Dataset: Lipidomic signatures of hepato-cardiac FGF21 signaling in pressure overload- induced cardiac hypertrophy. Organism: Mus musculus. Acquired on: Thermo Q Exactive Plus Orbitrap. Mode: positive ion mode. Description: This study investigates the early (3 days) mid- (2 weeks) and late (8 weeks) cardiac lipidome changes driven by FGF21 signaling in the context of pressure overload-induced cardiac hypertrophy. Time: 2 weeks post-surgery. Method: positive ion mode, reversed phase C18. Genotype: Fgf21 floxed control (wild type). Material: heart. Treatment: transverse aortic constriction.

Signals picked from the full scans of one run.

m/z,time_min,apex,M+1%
300.2012,1.44,1.4e5,-
498.3186,1.44,1.1e5,-
482.4047,1.46,2.6e5,27
286.3100,1.46,2.5e5,18
300.2891,1.46,1.1e5,-
478.3894,1.46,7.7e4,-
464.3731,1.47,1.4e5,-
379.2837,1.47,1.3e5,-
401.2661,1.47,1.1e5,-
436.3418,1.47,9.3e4,-
522.3379,1.48,1.9e5,-
746.5049,1.48,1.2e5,43
412.3785,1.50,8.1e5,25
532.3376,1.50,2.8e5,24
420.3318,1.50,8.4e4,-
506.3610,1.50,7.3e4,-
438.2979,1.51,1.5e6,25
414.3576,1.51,7.8e5,24
486.3944,1.51,1.5e5,-
460.2798,1.51,7.3e4,-
356.3522,1.54,3.1e5,24
708.9539,1.55,3.6e5,89
702.4795,1.55,1.6e5,35
206.1022,1.55,7.0e4,-
504.3441,1.55,6.9e4,-
508.3768,1.56,3.9e5,24
476.3143,1.56,3.3e5,27
536.3716,1.56,2.6e5,26
468.3090,1.56,2.4e5,23
440.3735,1.58,1.3e5,26
440.3138,1.58,7.2e4,-
464.3140,1.59,4.9e5,26
658.4531,1.61,2.0e5,35
496.3317,1.61,1.0e5,-
650.4396,1.62,1.4e5,41
354.3365,1.62,8.1e4,-
239.2246,1.62,8.0e4,-
389.3969,1.64,2.0e5,-
710.4430,1.65,2.0e5,120
432.2876,1.65,1.7e5,-
533.0833,1.65,9.5e4,74
184.0734,1.65,7.8e4,-
533.3342,1.66,9.5e4,-
614.4268,1.69,1.7e5,32
225.2089,1.70,1.7e5,-
300.2894,1.72,8.8e5,20
672.5258,1.72,8.2e4,-
563.2656,1.72,6.9e4,-
382.3677,1.73,1.4e5,24
312.3618,1.74,2.2e5,28
358.3675,1.74,1.2e5,-
628.4988,1.75,1.1e5,-
631.3296,1.75,8.4e4,-
608.3913,1.76,4.5e5,29
614.3395,1.76,1.5e5,36
570.3997,1.76,1.2e5,-
614.3271,1.76,7.8e4,-
1069.7149,1.79,1.3e6,65
388.3926,1.79,1.0e6,28
562.3256,1.79,9.0e5,26
1058.7172,1.79,7.2e5,117
627.4691,1.79,5.3e5,35
543.3429,1.79,5.2e5,46
552.8289,1.79,3.4e5,50
608.3222,1.79,3.3e5,34
627.2925,1.79,3.2e5,38
184.0730,1.79,3.0e5,-
506.3593,1.79,2.9e5,-
535.3535,1.79,2.8e5,65
568.4075,1.79,2.5e5,-
592.3441,1.79,2.4e5,49
805.0250,1.79,2.0e5,-
552.3295,1.79,1.9e5,-
797.0363,1.79,1.9e5,80
657.4797,1.79,1.8e5,-
584.4711,1.79,1.7e5,-
626.2946,1.79,1.6e5,-
617.2637,1.79,1.5e5,-
1140.6278,1.79,1.4e5,-
808.0334,1.79,1.0e5,-
554.3325,1.79,9.9e4,-
1162.6088,1.79,8.6e4,-
523.9778,1.79,8.2e4,-
644.3183,1.79,7.8e4,-
496.3752,1.79,7.4e4,-
426.3932,1.79,7.2e4,-
326.3044,1.81,7.8e5,22
622.4069,1.81,1.5e5,36
287.2361,1.81,1.2e5,-
408.2921,1.81,1.1e5,-
649.2742,1.81,1.1e5,-
623.2863,1.81,7.4e4,-
637.3389,1.81,7.0e4,-
195.1226,1.82,1.9e5,-
354.3357,1.82,1.9e5,-
355.2881,1.82,1.2e5,-
336.3251,1.82,9.4e4,-
1198.5858,1.82,8.8e4,67
269.2257,1.84,1.7e5,-
369.3831,1.84,1.1e5,-
686.5405,1.84,1.0e5,-
399.3938,1.84,8.3e4,-
550.3855,1.85,1.9e6,29
767.5561,1.85,3.0e5,49
384.2812,1.85,1.7e5,52
540.4452,1.85,1.6e5,-
723.5300,1.85,1.1e5,47
362.2680,1.85,8.6e4,-
554.1752,1.86,2.6e5,40
582.2065,1.86,1.7e5,40
371.1005,1.86,1.6e5,-
566.3450,1.86,1.3e5,33
572.3682,1.86,9.0e4,-
454.3886,1.88,1.9e6,28
430.3883,1.88,4.1e5,25
261.2282,1.88,1.7e5,-
464.3131,1.88,1.2e5,-
642.5148,1.88,1.2e5,-
539.2407,1.88,9.5e4,-
504.3059,1.89,5.7e5,25
440.4094,1.89,4.5e5,26
526.2866,1.89,1.4e5,25
496.4204,1.89,1.4e5,-
400.3781,1.89,1.4e5,-
386.1645,1.89,8.9e4,-
585.2706,1.91,3.8e5,36
412.4258,1.91,1.0e5,-
370.3675,1.94,8.6e5,25
598.4889,1.94,1.3e5,-
452.3945,1.95,1.6e5,19
225.2088,1.95,1.5e5,-
352.3206,1.95,1.2e5,-
438.3938,1.95,7.0e4,-
513.8433,1.96,7.0e4,-
767.5574,1.97,3.4e5,50
282.2788,1.97,2.2e5,19
298.3465,1.97,1.1e5,-
384.2819,1.97,8.1e4,-
674.4393,1.98,9.4e4,37
396.3834,2.00,1.3e5,-
554.4632,2.00,1.2e5,-
425.2222,2.00,1.1e5,-
408.3679,2.00,9.9e4,-
306.1907,2.00,8.7e4,-
415.2368,2.02,7.2e5,20
691.5298,2.02,5.3e5,38
399.2590,2.02,4.5e5,22
727.6009,2.02,4.2e5,41
353.2661,2.02,3.9e5,17
313.2734,2.02,2.9e5,-
745.5142,2.02,2.8e5,39
713.5851,2.02,2.6e5,41
331.2843,2.02,2.6e5,-
483.2244,2.02,1.3e5,-
533.2801,2.02,1.2e5,-
726.6042,2.02,1.0e5,-
437.1936,2.02,8.6e4,-
714.4732,2.02,8.5e4,-
714.6057,2.02,8.4e4,-
364.2324,2.03,1.3e5,-
473.2647,2.05,1.4e5,-
508.3765,2.05,1.0e5,-
444.3795,2.06,8.6e4,-
362.1647,2.06,8.2e4,-
431.3844,2.07,1.6e5,25
510.4368,2.07,1.0e5,-
445.3999,2.07,7.5e4,-
584.3949,2.09,2.0e5,34
546.3708,2.11,3.4e5,30
560.3865,2.11,2.3e5,35
459.2654,2.11,1.3e5,-
504.3242,2.11,6.9e4,-
488.4097,2.12,9.3e4,35
850.5421,2.12,8.8e4,100
604.1288,2.13,8.5e4,43
466.4090,2.14,1.1e5,-
510.3912,2.16,5.0e5,30
698.3393,2.16,2.2e5,45
740.3863,2.16,2.1e5,46
754.4020,2.16,1.6e5,43
560.3682,2.16,1.5e5,30
670.3081,2.16,1.4e5,38
712.3548,2.16,1.2e5,45
653.2816,2.16,1.1e5,-
195.1228,2.17,1.7e5,-
466.3285,2.18,9.2e5,26
165.1467,2.20,7.0e4,-
442.3880,2.21,1.2e5,30
384.3832,2.22,2.0e5,23
432.2779,2.26,6.0e5,-
228.1956,2.26,1.9e5,-
431.3848,2.26,1.6e5,-
417.2536,2.26,1.6e5,-
244.1905,2.26,8.0e4,-
326.3054,2.27,7.6e4,-
468.3451,2.28,1.2e5,23
517.3675,2.30,9.7e4,45
387.3040,2.30,7.4e4,39
430.3893,2.31,1.7e5,24
623.5727,2.35,1.6e5,42
